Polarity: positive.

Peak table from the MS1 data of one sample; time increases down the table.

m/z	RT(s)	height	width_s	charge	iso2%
169.973	409	1.8e1	5	-	-
112.014	410	3.3e1	33	-	-
139.982	410	1.8e1	6	-	-
171.991	411	1.9e1	4	-	-
113.961	415	6.7e1	6	-	-
115.966	416	1.5e1	4	-	-
241.885	416	1.3e1	6	-	-
111.517	417	1.4e1	13	-	-
139.990	417	1.2e1	4	-	-
271.053	417	1.2e1	3	-	-
145.927	418	1.8e1	10	-	-
186.953	418	6.0e1	13	-	-
157.998	419	1.5e1	4	-	-
111.981	419	2.7e1	7	-	-
285.165	420	1.4e1	3	-	-
110.017	421	2.4e1	14	-	-
156.966	421	1.3e1	6	-	-
114.964	421	1.3e1	4	-	-
115.963	423	2.5e1	10	-	-
169.976	424	1.5e1	10	-	-
157.997	425	1.5e1	5	-	-
143.959	426	1.3e1	3	-	-
301.063	427	5.0e1	7	-	-
111.979	427	1.7e1	4	-	-
367.178	428	5.6e1	3	-	-
505.346	428	4.1e1	4	-	-
235.166	428	3.9e1	9	-	-
346.254	428	3.9e1	4	-	-
681.416	428	2.8e1	4	-	-
196.134	428	2.5e1	4	-	-
177.122	428	4.2e1	5	-	-
695.383	428	1.7e1	3	-	-
266.057	429	7.9e1	9	-	-
149.128	429	6.0e1	6	-	-
139.985	429	1.4e1	4	-	-
223.126	429	1.2e1	2	-	-
557.155	430	1.8e1	6	-	-
603.402	430	1.3e1	5	-	-
141.954	431	3.3e1	8	-	-
154.984	431	1.5e1	2	-	-
361.276	431	1.9e1	5	-	-
149.131	432	4.6e1	4	-	-
661.267	432	3.1e1	4	-	-
384.148	432	2.1e1	3	-	-
360.270	433	5.9e1	10	-	-
365.129	433	5.1e1	4	-	-
114.968	434	1.2e1	9	-	-
425.167	434	5.0e1	4	-	-
112.956	434	1.5e1	4	-	-
141.960	435	3.2e1	4	-	-
139.984	435	1.7e1	7	-	-
159.963	435	1.6e1	5	-	-
115.961	435	1.4e1	5	-	-
528.151	436	4.1e1	9	-	-
158.004	436	1.7e1	5	-	-
113.962	438	6.5e1	25	-	-
241.884	438	1.7e1	6	-	-
115.965	440	2.3e1	9	-	-
117.931	440	1.3e1	5	-	-
100.506	441	2.2e1	13	-	-
141.955	441	4.0e1	13	-	-
143.960	441	1.6e1	8	-	-
156.969	441	1.5e1	4	-	-
154.981	442	2.0e1	2	-	-
401.174	442	1.7e1	9	-	-
114.970	442	1.5e1	2	-	-
186.957	443	5.7e1	4	-	-
111.984	444	2.7e1	7	-	-
157.997	444	1.6e1	8	-	-
111.979	444	2.3e1	14	-	-
396.225	444	1.4e1	4	-	-
110.017	445	2.3e1	24	-	-
130.965	446	7.0e1	51	-	-
113.963	446	6.5e1	16	-	-
186.953	448	5.1e1	35	-	-
147.114	449	6.4e1	9	-	-
238.064	449	3.3e1	3	-	-
510.178	449	1.9e1	4	-	-
279.086	449	1.8e1	3	-	-
165.124	450	6.6e1	11	-	-
156.965	451	1.3e1	5	-	-
613.285	453	4.7e1	5	-	-
719.393	453	6.1e1	4	1	-
362.281	453	6.1e1	4	-	-
507.368	453	4.9e1	3	-	-
159.113	453	4.2e1	3	-	-
133.101	453	2.5e1	3	-	-
167.142	453	2.1e1	3	-	-
1098.556	453	1.7e1	4	-	-
115.962	453	1.6e1	5	-	-
213.144	454	5.9e1	10	-	-
159.116	454	4.8e1	9	-	-
685.446	454	3.9e1	4	-	-
367.144	454	3.4e1	7	-	-
1100.539	454	1.8e1	5	-	-
384.174	454	1.4e1	3	-	-
183.127	454	1.2e1	3	-	-
369.198	454	3.6e1	3	-	-
348.268	454	3.3e1	4	-	-
259.202	454	2.1e1	4	-	-
253.069	454	1.8e1	3	-	-
267.061	455	3.6e1	5	-	-
141.954	455	2.9e1	5	-	-
324.086	455	1.5e1	6	-	-
159.956	455	1.3e1	3	-	-
712.405	456	1.9e1	4	-	-
171.100	456	1.6e1	5	-	-
145.932	456	1.2e1	6	-	-
351.209	457	2.0e1	7	-	-
111.982	457	1.6e1	8	-	-
426.169	458	1.8e1	6	-	-
296.223	458	4.4e1	6	-	-
121.100	458	2.1e1	10	-	-
597.325	458	1.8e1	4	-	-
601.317	459	7.0e1	6	1	38
480.211	459	4.1e1	4	-	-
487.225	459	2.0e1	5	-	-
111.977	459	1.7e1	6	-	-
137.132	459	4.6e1	2	-	-
133.097	459	4.4e1	6	-	-
119.083	459	3.9e1	6	-	-
273.078	459	3.2e1	6	-	-
280.086	459	2.1e1	7	-	-
720.416	459	1.6e1	5	-	-
135.113	460	4.8e1	8	-	-
198.147	460	2.1e1	4	-	-
485.234	460	4.6e1	7	-	-
105.069	460	2.0e1	6	-	-
750.290	460	1.7e1	7	-	-
553.313	461	1.5e1	5	-	-
310.092	461	1.5e1	4	-	-
165.123	461	1.5e1	5	-	-
369.208	461	1.5e1	4	-	-
552.318	461	5.3e1	6	-	-
385.156	462	4.2e1	2	-	-
309.094	463	1.5e1	6	-	-
171.993	463	1.4e1	4	-	-
137.131	464	2.7e1	3	-	-
112.960	464	1.2e1	4	-	-
267.104	466	2.0e1	3	-	-
169.976	466	1.8e1	3	-	-
182.979	466	1.5e1	6	-	-
271.081	467	5.5e1	5	-	-
552.323	470	5.3e1	6	-	-
115.964	470	1.8e1	10	-	-
111.517	470	1.4e1	3	-	-
145.929	472	1.8e1	5	-	-
100.506	472	2.0e1	14	-	-
169.971	473	1.8e1	4	-	-
111.977	474	2.2e1	11	-	-
112.955	474	1.9e1	10	-	-
159.962	476	1.7e1	12	-	-
143.954	477	1.7e1	7	-	-
258.881	477	1.5e1	8	-	-
171.989	477	1.9e1	5	-	-
171.994	478	1.6e1	5	-	-
157.998	479	1.6e1	4	-	-
141.955	480	4.2e1	10	-	-
139.986	481	2.0e1	11	-	-
552.314	482	1.9e1	3	-	-
112.955	483	1.3e1	7	-	-
115.962	483	2.1e1	23	-	-
157.999	483	1.9e1	6	-	-
149.020	485	1.5e1	9	-	-
111.984	486	2.5e1	4	-	-
159.967	488	2.4e1	6	-	-
110.016	488	3.3e1	40	-	-
169.972	489	2.6e1	7	-	-
100.505	490	2.5e1	15	-	-
157.078	490	1.5e1	6	-	-
117.934	491	1.3e1	5	-	-
156.970	491	1.3e1	6	-	-
111.517	492	1.9e1	14	-	-
184.980	492	1.4e1	10	-	-
143.958	492	1.5e1	3	-	-
139.986	493	2.0e1	8	-	-
145.928	493	2.0e1	8	-	-
111.980	494	2.2e1	12	-	-
159.960	495	2.0e1	5	-	-
157.996	495	1.4e1	3	-	-
169.975	496	1.8e1	7	-	-
115.967	496	1.4e1	6	-	-
100.507	496	1.8e1	3	-	-
158.000	496	1.4e1	5	-	-
303.874	499	1.4e1	5	-	-
143.959	499	1.6e1	4	-	-
100.505	500	2.2e1	3	1	-
112.954	501	1.6e1	4	-	-
154.986	503	1.2e1	7	-	-
186.955	503	6.1e1	32	-	-
143.956	504	1.9e1	4	-	-
139.981	505	1.9e1	5	-	-
258.882	505	1.5e1	5	-	-
100.508	505	1.8e1	4	-	-
115.965	507	2.6e1	6	-	-
265.105	508	2.9e1	7	-	-
111.983	508	3.1e1	6	-	-
115.962	508	2.3e1	14	-	-
159.964	510	1.7e1	5	-	-
130.965	511	6.1e1	6	-	-
154.992	511	1.2e1	4	-	-
111.978	512	3.0e1	6	-	-
139.989	512	1.7e1	4	-	-
169.972	513	1.9e1	6	-	-
141.959	513	5.0e1	11	-	-
143.954	513	1.7e1	11	-	-
159.966	515	2.4e1	3	-	-
130.005	515	1.4e1	3	-	-
265.104	516	6.2e1	4	-	-
145.927	516	2.1e1	9	-	-
112.955	517	1.5e1	9	-	-
184.979	518	1.4e1	3	-	-
241.882	518	2.4e1	6	-	-
111.519	519	1.7e1	6	-	-
111.985	519	2.0e1	5	-	-
186.953	521	5.2e1	10	-	-
169.971	521	1.9e1	3	-	-
130.964	522	6.2e1	66	-	-
145.927	522	1.6e1	9	-	-
111.980	523	2.4e1	8	-	-
139.985	523	2.2e1	13	-	-
258.882	523	1.4e1	12	-	-
115.961	525	2.3e1	3	-	-
159.964	526	1.5e1	5	-	-
117.956	526	1.3e1	4	-	-
186.955	527	6.1e1	17	-	-
157.996	527	1.5e1	6	-	-
100.506	528	2.7e1	23	-	-
111.982	528	2.3e1	10	-	-
141.955	530	4.5e1	17	-	-
110.017	530	2.7e1	16	-	-
171.992	530	1.3e1	6	-	-
128.949	530	7.0e1	62	-	-
114.970	531	1.3e1	4	-	-
159.964	532	1.6e1	5	-	-
115.964	532	1.8e1	5	-	-
117.955	533	1.2e1	7	-	-
169.971	534	1.3e1	4	-	-
169.976	534	1.3e1	4	-	-
171.989	535	1.6e1	8	-	-
112.955	536	1.6e1	14	-	-
114.966	536	1.3e1	6	-	-
184.974	536	1.9e1	4	-	-
536.326	536	1.5e1	3	-	-
143.957	537	2.1e1	4	-	-
145.932	538	2.1e1	7	-	-
128.949	539	6.2e1	65	-	-
419.218	539	6.1e1	12	-	-
169.970	539	1.9e1	3	-	-
410.156	539	5.4e1	7	-	-
141.958	539	4.4e1	10	-	-
111.979	540	2.3e1	10	-	-
105.067	541	7.3e1	14	-	-
121.062	541	4.6e1	14	-	-
267.121	541	4.1e1	13	-	-
487.088	541	1.7e1	5	-	-
795.313	541	3.2e1	6	-	-
186.956	542	5.8e1	6	-	-
171.985	542	1.4e1	5	-	-
404.200	543	6.0e1	9	-	-
159.965	543	1.3e1	9	-	-
112.015	543	4.0e1	4	-	-
281.102	543	2.9e1	7	-	-
796.329	543	2.1e1	6	-	-
467.218	543	1.9e1	7	-	-
487.097	543	1.4e1	6	-	-
369.166	544	1.9e1	3	-	-
147.061	544	1.3e1	7	-	-
410.158	545	5.9e1	13	-	-
241.877	545	2.0e1	5	-	-
156.963	545	1.7e1	6	-	-
466.211	545	5.0e1	8	-	-
182.971	545	2.2e1	7	-	-
100.508	545	1.8e1	4	-	-
486.089	546	2.3e1	6	-	-
111.515	546	1.7e1	8	-	-
391.281	546	1.2e1	5	-	-
115.960	546	2.1e1	5	-	-
433.238	547	4.1e1	17	-	-
145.926	547	1.4e1	4	-	-
141.960	548	4.6e1	5	-	-
186.958	548	4.6e1	3	-	-
121.061	548	3.3e1	15	-	-
241.885	548	2.1e1	6	-	-
184.982	548	2.0e1	4	-	-
425.128	548	2.5e1	13	-	-
139.984	548	2.2e1	3	-	-
159.961	548	1.7e1	8	-	-
101.066	548	1.2e1	4	-	-
114.967	549	1.4e1	6	-	-
267.123	550	3.3e1	7	-	-
111.980	551	2.4e1	13	-	-
115.963	551	2.5e1	12	-	-
145.926	552	1.9e1	8	-	-
154.984	552	1.9e1	6	-	-
139.982	552	2.8e1	3	-	-
143.955	552	2.2e1	9	-	-
105.068	553	5.1e1	8	-	-
186.953	554	5.9e1	6	-	-
420.228	554	1.3e1	6	-	-
389.180	554	2.4e1	2	-	-
117.958	555	1.5e1	2	-	-
267.119	555	2.5e1	3	-	-
111.516	556	1.8e1	5	-	-
112.955	556	1.7e1	3	-	-
100.505	557	2.4e1	7	-	-
404.198	558	2.9e1	3	-	-
186.957	559	6.7e1	5	-	-
419.216	559	4.6e1	4	-	-
474.226	560	1.2e1	4	-	-
112.957	560	2.3e1	3	-	-
159.964	561	1.7e1	13	-	-
115.966	562	2.4e1	7	-	-
100.508	562	1.9e1	8	-	-
111.518	563	1.5e1	11	-	-
387.170	564	3.7e1	3	-	-
139.984	564	3.0e1	4	-	-
143.954	564	2.2e1	21	-	-
241.877	564	2.2e1	4	-	-
186.956	564	4.7e1	4	-	-
115.962	565	2.3e1	14	-	-
275.199	565	1.9e1	6	-	-
154.987	565	1.5e1	6	-	-
143.962	566	2.3e1	5	-	-
387.178	567	1.8e1	6	-	-
158.001	568	1.9e1	6	-	-
186.953	569	6.2e1	9	-	-
141.957	570	4.8e1	11	-	-
112.956	570	1.5e1	4	-	-
111.981	570	2.8e1	13	-	-
184.979	572	2.0e1	9	-	-
186.958	573	5.9e1	5	-	-
141.961	573	4.3e1	3	-	-
157.996	574	1.4e1	11	-	-
139.987	575	2.8e1	3	-	-
275.202	576	2.6e1	5	-	-
154.984	576	1.8e1	8	-	-
111.517	578	2.0e1	24	-	-
115.964	579	2.4e1	2	-	-
145.921	580	1.5e1	5	-	-
241.878	581	2.8e1	9	-	-
169.974	581	1.6e1	7	-	-
333.199	582	2.9e1	6	-	-
115.960	583	2.6e1	4	-	-
275.202	583	2.4e1	5	-	-
183.078	584	3.4e1	6	-	-
165.981	584	1.3e1	5	-	-
100.506	585	3.0e1	4	-	-
275.198	586	2.1e1	5	-	-
184.981	586	1.7e1	3	-	-
143.958	586	2.0e1	4	-	-
156.967	586	1.4e1	4	-	-
112.955	587	1.6e1	9	-	-
183.076	589	3.4e1	11	-	-
111.979	590	2.4e1	4	-	-
186.954	590	6.0e1	13	-	-
139.985	590	3.3e1	22	-	-
113.962	591	7.3e1	203	-	-
156.962	592	1.5e1	5	-	-
165.983	593	1.2e1	9	-	-
159.965	594	1.3e1	8	-	-
447.245	594	1.3e1	4	-	-
143.956	595	1.6e1	9	-	-
415.207	595	4.6e1	4	-	-
154.986	595	1.9e1	5	-	-
437.183	596	1.7e1	3	-	-
171.989	596	1.3e1	3	-	-
100.506	596	2.9e1	16	-	-
460.267	596	2.6e1	4	-	-
446.250	597	3.0e1	5	-	-
141.958	597	5.1e1	18	-	-
437.193	597	1.7e1	4	-	-
130.963	599	5.2e1	22	-	-
110.015	599	3.2e1	71	-	-
446.244	599	2.6e1	7	-	-
115.963	599	2.2e1	17	-	-
140.996	599	1.4e1	3	-	-
157.999	601	1.5e1	8	-	-
241.876	602	2.7e1	6	-	-
112.956	603	1.8e1	5	-	-
182.972	603	1.7e1	3	-	-
111.516	604	2.0e1	10	-	-
437.179	604	1.8e1	4	-	-
186.955	604	5.2e1	19	-	-
139.986	604	2.7e1	4	-	-
159.967	604	1.7e1	6	-	-
184.982	605	1.9e1	6	-	-
258.886	605	1.3e1	5	-	-
128.948	606	4.6e1	10	-	-
346.286	607	5.5e1	6	-	-
338.231	607	3.1e1	8	-	-
415.209	607	2.5e1	6	-	-
293.200	607	1.2e1	4	-	-
731.279	608	3.3e1	8	-	-
135.115	608	3.4e1	9	-	-
140.995	608	2.1e1	6	-	-
701.326	609	2.5e1	3	-	-
368.146	609	1.9e1	6	-	-
171.994	609	1.3e1	3	-	-
497.299	609	4.4e1	4	-	-
